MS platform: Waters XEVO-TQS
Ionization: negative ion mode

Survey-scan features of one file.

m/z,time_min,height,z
451.326,0.26,3.2e6,-
178.422,0.31,3.4e6,-
179.767,0.35,3.9e6,-
364.651,0.35,2.5e6,-
146.923,0.40,4.6e6,-
146.603,0.40,3.5e6,-
179.959,0.40,2.7e6,-
299.162,0.40,2.7e6,-
62.219,0.44,4.9e6,-
127.588,0.48,3.5e6,-
116.320,0.48,2.3e6,-
61.515,0.53,3.3e6,-
421.111,0.53,3.0e6,-
450.814,0.62,5.0e6,-
61.579,0.62,3.8e6,-
296.602,0.70,1.1e7,-
296.666,0.70,1.0e7,-
292.889,0.70,8.4e6,-
313.054,0.70,8.0e6,-
221.764,0.75,1.0e7,-
200.829,0.75,9.0e6,-
221.828,0.75,8.9e6,-
201.214,0.75,8.1e6,-
201.278,0.75,7.1e6,-
213.185,0.79,1.0e7,-
216.322,0.79,9.2e6,-
207.616,0.79,8.3e6,-
303.964,0.79,7.9e6,-
294.937,0.79,7.6e6,-
294.489,0.79,7.5e6,-
294.617,0.79,7.4e6,-
292.633,0.79,6.5e6,-
292.697,0.79,5.4e6,-
301.915,0.79,4.8e6,-
292.312,0.79,4.6e6,-
303.451,0.84,1.0e7,-
312.414,0.84,1.0e7,-
303.644,0.84,1.0e7,-
303.387,0.84,1.0e7,-
303.708,0.84,9.8e6,-
303.516,0.84,9.0e6,-
305.564,0.84,7.9e6,-
305.820,0.84,7.3e6,-
305.628,0.84,7.2e6,-
305.756,0.84,7.2e6,-
204.287,0.84,6.9e6,-
207.424,0.84,6.3e6,-
301.851,0.84,6.2e6,-
305.500,0.84,6.1e6,-
292.825,0.84,6.1e6,-
305.308,0.84,6.0e6,-
301.659,0.84,6.0e6,-
301.467,0.84,5.9e6,-
292.761,0.84,5.9e6,-
301.595,0.84,5.9e6,-
305.372,0.84,5.8e6,-
304.028,0.84,5.7e6,-
305.884,0.84,5.6e6,-
301.787,0.84,5.6e6,-
292.377,0.84,5.1e6,-
305.116,0.84,4.6e6,-
306.012,0.84,4.3e6,-
301.275,0.84,4.2e6,-
312.286,0.90,1.2e7,-
312.734,0.90,1.2e7,-
207.872,0.90,1.2e7,-
203.262,0.90,1.2e7,-
312.606,0.90,1.1e7,-
312.478,0.90,1.1e7,-
314.718,0.90,1.1e7,-
312.926,0.90,1.1e7,-
314.398,0.90,1.1e7,-
312.350,0.90,1.0e7,-
208.000,0.90,1.0e7,-
294.873,0.90,1.0e7,-
312.158,0.90,1.0e7,-
205.247,0.90,1.0e7,-
62.091,0.90,9.4e6,-
207.936,0.90,9.1e6,-
314.782,0.90,9.1e6,-
294.681,0.90,8.6e6,-
294.361,0.90,8.6e6,-
312.094,0.90,8.5e6,-
221.700,0.90,8.2e6,-
221.316,0.90,7.7e6,-
314.270,0.90,7.5e6,-
294.809,0.90,7.5e6,-
151.149,0.90,7.4e6,-
294.745,0.90,7.3e6,-
310.301,0.90,7.2e6,-
301.339,0.90,7.2e6,-
315.039,0.90,7.2e6,-
303.195,0.90,7.2e6,-
314.142,0.90,7.0e6,-
208.128,0.90,6.6e6,-
303.131,0.90,6.4e6,-
295.001,0.90,6.3e6,-
310.365,0.90,5.8e6,-
294.553,0.90,5.6e6,-
222.084,0.90,5.6e6,-
